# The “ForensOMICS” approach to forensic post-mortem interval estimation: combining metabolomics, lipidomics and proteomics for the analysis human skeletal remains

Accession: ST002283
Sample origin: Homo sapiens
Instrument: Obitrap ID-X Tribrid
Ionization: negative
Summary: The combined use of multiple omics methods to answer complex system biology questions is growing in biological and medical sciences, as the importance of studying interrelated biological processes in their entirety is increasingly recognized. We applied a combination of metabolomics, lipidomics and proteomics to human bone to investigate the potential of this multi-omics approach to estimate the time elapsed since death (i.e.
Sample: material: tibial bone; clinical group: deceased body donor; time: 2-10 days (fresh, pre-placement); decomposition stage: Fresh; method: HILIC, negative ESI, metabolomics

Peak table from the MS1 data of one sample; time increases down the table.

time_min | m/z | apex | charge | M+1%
8.60 | 1007.690 | 7.3e4 | - | -
8.61 | 745.588 | 1.2e5 | - | -
8.62 | 911.642 | 1.6e5 | 1 | 67
8.62 | 1021.714 | 1.0e5 | - | -
8.62 | 916.691 | 7.3e4 | - | -
8.62 | 979.626 | 5.5e4 | - | -
8.62 | 854.642 | 4.1e4 | - | -
8.62 | 1038.698 | 3.7e4 | - | -
8.63 | 759.612 | 1.4e5 | 1 | 48
8.63 | 826.639 | 6.5e4 | 1 | 64
8.63 | 704.545 | 4.8e4 | - | -
8.63 | 1101.697 | 4.1e4 | - | -
8.63 | 849.672 | 3.9e4 | - | -
8.64 | 991.696 | 1.8e5 | - | -
8.64 | 1178.774 | 1.6e5 | 1 | 67
8.64 | 1036.731 | 1.1e5 | - | -
8.64 | 1086.707 | 6.2e4 | - | -
8.64 | 1048.732 | 5.4e4 | - | -
8.64 | 927.666 | 5.0e4 | - | -
8.64 | 1009.695 | 4.5e4 | - | -
8.64 | 1059.683 | 4.4e4 | - | -
8.64 | 798.616 | 3.9e4 | - | -
8.64 | 1050.749 | 3.6e4 | - | -
8.65 | 1033.712 | 1.5e5 | - | -
8.65 | 653.545 | 8.1e4 | 1 | 52
8.65 | 845.610 | 7.0e4 | 1 | 49
8.65 | 1037.694 | 5.2e4 | - | -
8.65 | 1079.694 | 4.7e4 | - | -
8.66 | 737.592 | 2.0e5 | 1 | 46
8.66 | 626.526 | 1.4e5 | - | -
8.66 | 749.591 | 1.1e5 | - | -
8.66 | 927.710 | 6.3e4 | - | -
8.66 | 1063.708 | 5.7e4 | 1 | 73
8.66 | 652.542 | 4.7e4 | - | -
8.66 | 819.594 | 3.9e4 | - | -
8.66 | 852.622 | 3.6e4 | - | -
8.67 | 957.711 | 1.6e5 | 1 | 56
8.67 | 917.669 | 1.4e5 | - | -
8.67 | 1015.699 | 7.4e4 | - | -
8.67 | 797.611 | 5.6e4 | - | -
8.68 | 885.629 | 1.7e5 | 1 | 59
8.68 | 1003.705 | 1.5e5 | 1 | 64
8.68 | 356.279 | 1.0e5 | 1 | 31
8.68 | 1029.720 | 1.0e5 | - | -
8.68 | 783.595 | 5.7e4 | 1 | 68
8.68 | 953.614 | 5.4e4 | - | -
8.68 | 871.625 | 3.9e4 | - | -
8.68 | 1087.710 | 3.7e4 | - | -
8.69 | 632.487 | 1.4e5 | 1 | 51
8.69 | 1031.689 | 4.7e4 | - | -
8.69 | 781.571 | 3.8e4 | - | -
8.70 | 1152.759 | 1.8e5 | 1 | 71
8.70 | 1035.728 | 1.8e5 | - | -
8.70 | 870.674 | 5.8e4 | - | -
8.70 | 901.674 | 4.1e4 | - | -
8.70 | 757.559 | 3.6e4 | - | -
8.70 | 958.732 | 6.4e4 | - | -
8.70 | 1049.746 | 5.2e4 | - | -
8.70 | 1028.708 | 3.5e4 | - | -
8.71 | 678.557 | 6.0e4 | 1 | 64
8.71 | 1037.736 | 4.4e4 | - | -
8.72 | 869.670 | 1.2e5 | - | -
8.72 | 1032.740 | 8.7e4 | - | -
8.72 | 902.676 | 4.0e4 | - | -
8.72 | 606.322 | 3.9e4 | - | -
8.73 | 813.599 | 8.4e4 | 1 | 51
8.73 | 1022.718 | 7.1e4 | - | -
8.73 | 820.631 | 5.7e4 | - | -
8.73 | 811.590 | 5.7e4 | 1 | 54
8.74 | 1039.703 | 4.4e4 | - | -
8.74 | 797.587 | 4.3e4 | - | -
8.75 | 911.641 | 9.5e4 | - | -
8.75 | 1129.729 | 4.7e4 | 1 | 54
8.76 | 1005.719 | 1.9e5 | 1 | 61
8.76 | 446.904 | 1.8e5 | - | -
8.76 | 1043.733 | 1.7e5 | 1 | 64
8.76 | 846.646 | 4.5e4 | - | -
8.76 | 751.408 | 4.1e4 | - | -
8.77 | 765.620 | 8.6e4 | 1 | 50
8.77 | 520.908 | 8.1e4 | - | -
8.77 | 362.939 | 6.7e4 | - | -
8.77 | 1016.704 | 5.7e4 | - | -
8.77 | 1016.749 | 5.3e4 | - | -
8.77 | 1111.720 | 3.7e4 | - | -
8.77 | 864.619 | 3.6e4 | - | -
8.78 | 695.581 | 1.3e5 | 1 | 37
8.78 | 624.555 | 1.1e5 | 1 | 50
8.78 | 698.585 | 6.0e4 | - | -
8.80 | 699.587 | 4.5e4 | - | -
8.81 | 708.612 | 1.8e5 | 1 | 46
8.81 | 837.643 | 1.1e5 | - | -
8.82 | 988.712 | 1.9e5 | - | -
8.82 | 602.526 | 1.4e5 | 1 | 55
8.82 | 954.732 | 8.2e4 | - | -
8.82 | 1041.718 | 7.2e4 | 1 | 71
8.82 | 629.545 | 6.8e4 | - | -
8.82 | 726.532 | 4.7e4 | - | -
8.82 | 917.709 | 4.3e4 | - | -
8.82 | 925.691 | 3.8e4 | - | -
8.82 | 819.592 | 3.6e4 | - | -
8.83 | 721.596 | 1.9e5 | 1 | 60
8.83 | 863.658 | 1.3e5 | 1 | 51
8.83 | 440.887 | 1.0e5 | - | -
8.83 | 872.679 | 9.3e4 | 1 | 51
8.83 | 859.625 | 6.8e4 | 1 | 62
8.83 | 576.861 | 5.8e4 | - | -
8.83 | 588.895 | 4.8e4 | - | -
8.83 | 442.892 | 4.6e4 | - | -
8.83 | 767.602 | 4.1e4 | - | -
8.83 | 504.862 | 4.0e4 | - | -
8.84 | 743.581 | 9.3e4 | - | -
8.84 | 1033.752 | 8.6e4 | - | -
8.84 | 728.557 | 6.6e4 | 1 | 50
8.84 | 797.611 | 6.3e4 | - | -
8.84 | 960.678 | 4.8e4 | - | -
8.84 | 1152.695 | 4.6e4 | 1 | 79
8.84 | 927.664 | 4.5e4 | - | -
8.84 | 644.849 | 3.8e4 | - | -
8.85 | 682.596 | 1.9e5 | 1 | 46
8.85 | 1084.708 | 1.8e5 | 1 | 64
8.85 | 452.921 | 1.4e5 | - | -
8.85 | 599.527 | 1.2e5 | 1 | 46
8.85 | 885.642 | 7.8e4 | 1 | 50
8.85 | 723.532 | 6.5e4 | 1 | 68
8.85 | 672.567 | 4.9e4 | - | -
8.85 | 421.279 | 3.7e4 | - | -
8.85 | 875.611 | 3.7e4 | - | -
8.86 | 962.771 | 1.9e5 | - | -
8.86 | 957.730 | 1.6e5 | 1 | 60
8.86 | 514.891 | 1.4e5 | - | -
8.86 | 1031.735 | 1.1e5 | - | -
8.86 | 1013.725 | 1.0e5 | 1 | 73
8.86 | 626.545 | 8.2e4 | 1 | 39
8.86 | 980.749 | 6.5e4 | - | -
8.86 | 712.607 | 4.5e4 | - | -
8.86 | 928.712 | 3.9e4 | - | -
8.87 | 824.630 | 1.6e5 | - | -
8.87 | 839.618 | 1.3e5 | 1 | 64
8.87 | 813.600 | 8.9e4 | 1 | 40
8.87 | 846.667 | 7.1e4 | 1 | 47
8.87 | 1034.757 | 4.9e4 | - | -
8.88 | 953.750 | 1.8e5 | - | -
8.88 | 508.874 | 8.9e4 | - | -
8.88 | 1045.747 | 7.0e4 | - | -
8.88 | 368.888 | 5.9e4 | - | -
8.88 | 845.609 | 5.4e4 | 1 | 53
8.88 | 959.676 | 5.4e4 | - | -
8.88 | 880.695 | 5.2e4 | - | -
8.88 | 650.866 | 4.5e4 | - | -
8.89 | 582.878 | 7.9e4 | - | -
8.89 | 845.671 | 5.9e4 | - | -
8.89 | 754.547 | 5.6e4 | - | -
8.89 | 374.905 | 4.3e4 | - | -
8.89 | 877.552 | 4.0e4 | - | -
8.90 | 436.875 | 4.4e4 | - | -
8.90 | 919.598 | 3.9e4 | - | -
8.90 | 1126.681 | 3.9e4 | 1 | 65
8.91 | 1058.694 | 1.2e5 | 1 | 72
8.91 | 911.717 | 7.3e4 | - | -
8.91 | 986.693 | 4.0e4 | - | -
8.91 | 814.639 | 3.6e4 | - | -
8.92 | 384.933 | 1.5e5 | - | -
8.92 | 879.693 | 7.2e4 | - | -
8.92 | 1046.751 | 5.0e4 | - | -
8.93 | 953.719 | 6.4e4 | - | -
8.93 | 377.299 | 3.7e4 | - | -
8.93 | 710.584 | 4.6e4 | - | -
8.93 | 614.526 | 4.5e4 | - | -
8.93 | 912.722 | 3.8e4 | - | -
8.94 | 774.485 | 1.8e5 | - | -
8.94 | 875.660 | 1.1e5 | 1 | 50
8.94 | 511.174 | 6.1e4 | 1 | 42
8.94 | 973.661 | 5.0e4 | - | -
8.94 | 599.327 | 4.4e4 | - | -
8.94 | 791.604 | 4.2e4 | - | -
8.94 | 1124.606 | 3.8e4 | - | -
8.94 | 1045.824 | 3.7e4 | 1 | 74
8.95 | 915.630 | 1.9e5 | 1 | 58
8.95 | 642.376 | 1.5e5 | - | -
8.95 | 1055.616 | 1.5e5 | 1 | 78
8.95 | 904.693 | 1.3e5 | - | -
8.95 | 909.638 | 1.0e5 | 1 | 49
8.95 | 1129.620 | 7.7e4 | 1 | 42
8.95 | 527.288 | 5.8e4 | - | -
8.95 | 832.450 | 5.1e4 | - | -
8.95 | 798.611 | 4.2e4 | - | -
8.95 | 1191.589 | 3.9e4 | 1 | 74
8.95 | 1051.604 | 3.6e4 | - | -
8.96 | 963.751 | 1.6e5 | - | -
8.96 | 983.618 | 7.6e4 | 1 | 59
8.97 | 1061.633 | 1.7e5 | 1 | 60
8.97 | 874.662 | 1.3e5 | - | -
8.97 | 1123.603 | 7.0e4 | - | -
8.97 | 971.653 | 7.0e4 | - | -
8.97 | 752.609 | 6.4e4 | - | -
8.97 | 941.631 | 6.2e4 | 1 | 76
8.97 | 930.613 | 5.4e4 | 1 | 84
8.97 | 747.610 | 4.9e4 | 1 | 67
8.98 | 676.586 | 1.8e5 | 1 | 56
8.98 | 930.708 | 1.5e5 | - | -
8.98 | 761.570 | 9.4e4 | 1 | 58
8.98 | 864.816 | 9.3e4 | - | -
8.98 | 1020.776 | 8.9e4 | - | -
8.98 | 972.658 | 8.5e4 | - | -
8.98 | 1019.775 | 7.6e4 | - | -
8.98 | 845.608 | 4.2e4 | - | -
8.98 | 737.591 | 3.6e4 | - | -
8.99 | 833.612 | 1.4e5 | 1 | 81
8.99 | 964.754 | 1.2e5 | - | -
8.99 | 825.633 | 6.0e4 | - | -
8.99 | 870.665 | 5.6e4 | - | -
8.99 | 895.579 | 4.8e4 | 1 | 55
9.00 | 797.604 | 6.6e4 | - | -
9.00 | 801.597 | 3.6e4 | - | -
9.01 | 1029.600 | 1.0e5 | 1 | 62
9.01 | 650.571 | 9.1e4 | 1 | 44
9.01 | 1166.775 | 5.5e4 | 1 | 99
9.01 | 945.639 | 5.4e4 | 1 | 63
9.02 | 841.637 | 1.2e5 | 1 | 78
9.02 | 880.696 | 5.2e4 | - | -
9.02 | 883.622 | 3.9e4 | 1 | 62
9.03 | 889.614 | 1.3e5 | 1 | 45
9.03 | 1035.618 | 1.1e5 | 1 | 58
9.03 | 769.620 | 1.1e5 | 1 | 53
9.03 | 827.616 | 7.8e4 | 1 | 60
9.03 | 957.601 | 4.3e4 | - | -
9.04 | 868.656 | 1.2e5 | - | -
9.04 | 927.612 | 5.6e4 | 1 | 60
9.05 | 863.658 | 1.4e5 | 1 | 60
9.05 | 1123.912 | 6.9e4 | 1 | 73
9.05 | 996.715 | 6.4e4 | - | -
9.05 | 922.598 | 3.8e4 | - | -
9.06 | 894.671 | 1.2e5 | - | -
9.07 | 898.701 | 7.6e4 | - | -
9.08 | 1015.740 | 1.7e5 | - | -
9.08 | 1017.758 | 1.2e5 | - | -
9.08 | 915.701 | 1.0e5 | 1 | 46
9.08 | 759.613 | 6.3e4 | 1 | 65
9.08 | 986.737 | 4.8e4 | - | -
9.09 | 958.720 | 1.2e5 | - | -
9.09 | 959.709 | 1.0e5 | - | -
9.09 | 684.529 | 9.4e4 | 1 | 35
9.09 | 840.563 | 7.8e4 | - | -
9.09 | 700.607 | 7.8e4 | 1 | 45
9.09 | 536.197 | 4.2e4 | - | -
9.09 | 854.637 | 4.1e4 | - | -
9.09 | 790.403 | 3.8e4 | - | -
9.10 | 1087.722 | 1.6e5 | 1 | 51
9.10 | 629.490 | 9.3e4 | 1 | 55
9.10 | 1009.704 | 8.7e4 | 1 | 48
9.10 | 1063.754 | 4.7e4 | - | -
9.10 | 1066.728 | 4.5e4 | - | -
9.10 | 792.607 | 4.5e4 | - | -
9.10 | 1027.697 | 4.0e4 | - | -
9.10 | 1077.689 | 3.8e4 | - | -
9.10 | 529.460 | 3.7e4 | - | -
9.11 | 1006.764 | 4.9e4 | - | -
9.12 | 639.518 | 1.7e5 | 1 | 67
9.12 | 1081.707 | 9.5e4 | 1 | 52
9.12 | 943.501 | 4.1e4 | - | -
9.12 | 1005.767 | 3.9e4 | - | -
9.13 | 841.637 | 1.8e5 | - | -
9.13 | 1018.720 | 9.8e4 | - | -
9.13 | 977.643 | 4.1e4 | - | -
9.13 | 917.662 | 3.9e4 | - | -
9.13 | 1012.764 | 3.6e4 | - | -
9.14 | 682.526 | 1.1e5 | - | -
9.14 | 960.712 | 4.4e4 | - | -
9.15 | 1038.737 | 4.0e4 | - | -
9.15 | 685.422 | 1.2e5 | - | -
9.15 | 1016.744 | 1.1e5 | - | -
9.15 | 1103.711 | 6.7e4 | - | -
9.15 | 1060.731 | 5.6e4 | - | -
9.15 | 921.595 | 4.9e4 | 1 | 53
9.15 | 1079.694 | 4.2e4 | - | -
9.15 | 845.639 | 3.8e4 | 1 | 86
9.16 | 1061.743 | 1.7e5 | - | -
9.16 | 726.623 | 1.4e5 | 1 | 48
9.16 | 955.708 | 1.4e5 | - | -
9.16 | 860.629 | 1.2e5 | - | -
9.16 | 1017.716 | 1.1e5 | - | -
9.16 | 880.661 | 1.0e5 | 1 | 63
9.16 | 922.656 | 9.5e4 | 1 | 49
9.16 | 1023.759 | 8.8e4 | - | -
9.16 | 775.486 | 7.8e4 | - | -
9.16 | 1044.738 | 7.0e4 | - | -
9.16 | 708.544 | 4.9e4 | - | -
9.16 | 1124.916 | 4.8e4 | - | -
9.16 | 824.543 | 3.9e4 | - | -
9.16 | 828.616 | 3.6e4 | - | -
9.16 | 1050.786 | 3.6e4 | - | -
9.16 | 1085.702 | 3.5e4 | - | -
9.17 | 1002.764 | 1.9e5 | - | -
9.17 | 867.653 | 1.7e5 | 1 | 67
9.17 | 600.374 | 6.2e4 | - | -
9.17 | 626.570 | 5.4e4 | - | -
9.17 | 1051.716 | 3.7e4 | - | -
9.18 | 957.718 | 1.6e5 | - | -
9.18 | 696.613 | 9.3e4 | 1 | 52
9.18 | 1018.763 | 7.8e4 | - | -
9.18 | 844.637 | 7.6e4 | - | -
9.18 | 990.642 | 3.8e4 | - | -
9.19 | 996.771 | 1.8e5 | - | -
9.19 | 927.680 | 1.4e5 | 1 | 63
9.19 | 1062.747 | 1.0e5 | - | -
9.19 | 956.708 | 8.9e4 | - | -
9.19 | 596.560 | 7.0e4 | 1 | 56
9.19 | 1104.717 | 4.3e4 | 1 | 90
9.19 | 1129.728 | 4.0e4 | 1 | 86
9.20 | 1024.764 | 4.4e4 | - | -
9.21 | 1043.734 | 1.1e5 | - | -
9.21 | 749.628 | 6.4e4 | 1 | 64
9.21 | 819.629 | 4.2e4 | 1 | 71
9.22 | 893.669 | 1.9e5 | 1 | 54
9.22 | 1004.720 | 1.3e5 | - | -
9.22 | 896.641 | 1.2e5 | 1 | 46
9.22 | 1065.724 | 6.6e4 | 1 | 80
9.22 | 919.759 | 3.5e4 | - | -
9.23 | 1034.715 | 8.5e4 | - | -
9.23 | 1089.726 | 5.3e4 | - | -
9.24 | 818.624 | 8.2e4 | - | -
9.24 | 951.633 | 4.9e4 | - | -
9.26 | 901.662 | 9.2e4 | 1 | 65
9.26 | 1091.740 | 5.1e4 | 1 | 78
9.26 | 1108.725 | 4.9e4 | - | -
9.27 | 1113.737 | 1.2e5 | 1 | 69
9.27 | 1033.712 | 1.1e5 | - | -
9.27 | 1059.728 | 8.4e4 | - | -
9.27 | 955.752 | 7.8e4 | - | -
9.27 | 880.697 | 3.6e4 | - | -
9.28 | 640.623 | 1.0e5 | 1 | 47
9.28 | 973.667 | 3.5e4 | - | -
9.29 | 706.558 | 1.3e5 | 1 | 41
9.29 | 752.548 | 1.0e5 | - | -
9.29 | 1107.722 | 5.9e4 | - | -
9.29 | 677.582 | 5.4e4 | - | -
9.30 | 804.579 | 1.9e5 | 1 | 56
9.30 | 674.607 | 1.2e5 | 1 | 47
9.30 | 700.607 | 6.4e4 | - | -
9.30 | 644.595 | 5.9e4 | - | -
9.30 | 822.611 | 5.0e4 | - | -
9.30 | 841.564 | 4.8e4 | 1 | 59
9.30 | 606.322 | 3.9e4 | - | -
9.31 | 729.613 | 8.6e4 | 1 | 54
9.32 | 818.658 | 3.6e4 | - | -
9.33 | 779.638 | 5.3e4 | 1 | 62
9.34 | 670.597 | 7.6e4 | 1 | 36
9.35 | 732.574 | 1.3e5 | - | -
9.35 | 835.646 | 7.3e4 | 1 | 43
9.35 | 703.597 | 5.3e4 | 1 | 60
9.35 | 618.578 | 3.8e4 | - | -
9.36 | 851.658 | 1.5e5 | 1 | 62
9.36 | 981.645 | 1.1e5 | 1 | 50
9.36 | 733.580 | 9.8e4 | - | -
9.36 | 778.563 | 8.2e4 | 1 | 78
9.36 | 975.628 | 7.3e4 | 1 | 56
9.36 | 785.649 | 6.5e4 | 1 | 64
9.36 | 1020.775 | 5.6e4 | - | -
9.36 | 841.630 | 5.2e4 | 1 | 55
9.36 | 1043.616 | 4.0e4 | - | -
9.36 | 903.632 | 3.7e4 | 1 | 71
9.36 | 1049.633 | 3.6e4 | 1 | 71
9.37 | 1003.775 | 1.6e5 | - | -
9.37 | 811.627 | 5.0e4 | 1 | 72
9.37 | 714.415 | 5.8e4 | - | -
9.38 | 1019.773 | 6.9e4 | - | -
9.39 | 869.648 | 4.1e4 | - | -
9.42 | 881.705 | 1.2e5 | 1 | 57
9.42 | 374.905 | 5.8e4 | - | -
9.42 | 830.669 | 4.4e4 | - | -
9.43 | 384.933 | 1.8e5 | - | -
9.43 | 452.921 | 1.5e5 | - | -
9.43 | 582.878 | 8.9e4 | - | -
9.43 | 937.733 | 4.2e4 | - | -
9.43 | 1076.761 | 4.1e4 | - | -
9.43 | 899.700 | 3.9e4 | - | -
9.44 | 867.644 | 9.9e4 | 1 | 69
9.44 | 964.753 | 3.9e4 | - | -
9.46 | 588.895 | 4.9e4 | - | -
9.47 | 1006.796 | 1.2e5 | - | -
9.47 | 819.669 | 9.8e4 | 1 | 47
9.47 | 520.908 | 7.9e4 | - | -
9.47 | 652.586 | 6.7e4 | - | -
9.47 | 667.605 | 5.1e4 | - | -
9.47 | 673.392 | 3.7e4 | - | -
9.47 | 1075.760 | 3.6e4 | - | -
9.48 | 514.891 | 1.6e5 | - | -
9.48 | 893.662 | 1.2e5 | - | -
9.48 | 740.638 | 1.0e5 | 1 | 50
9.48 | 723.612 | 5.1e4 | 1 | 61
9.48 | 877.552 | 4.1e4 | - | -
9.49 | 759.522 | 8.3e4 | - | -
9.50 | 1033.788 | 1.3e5 | 1 | 80
9.50 | 700.599 | 1.2e5 | 1 | 59
9.50 | 874.695 | 8.0e4 | 1 | 55
9.50 | 963.748 | 5.2e4 | - | -
9.50 | 644.849 | 4.8e4 | - | -
9.50 | 778.615 | 4.4e4 | - | -
9.50 | 712.836 | 4.3e4 | - | -
9.51 | 1086.725 | 1.8e5 | 1 | 71
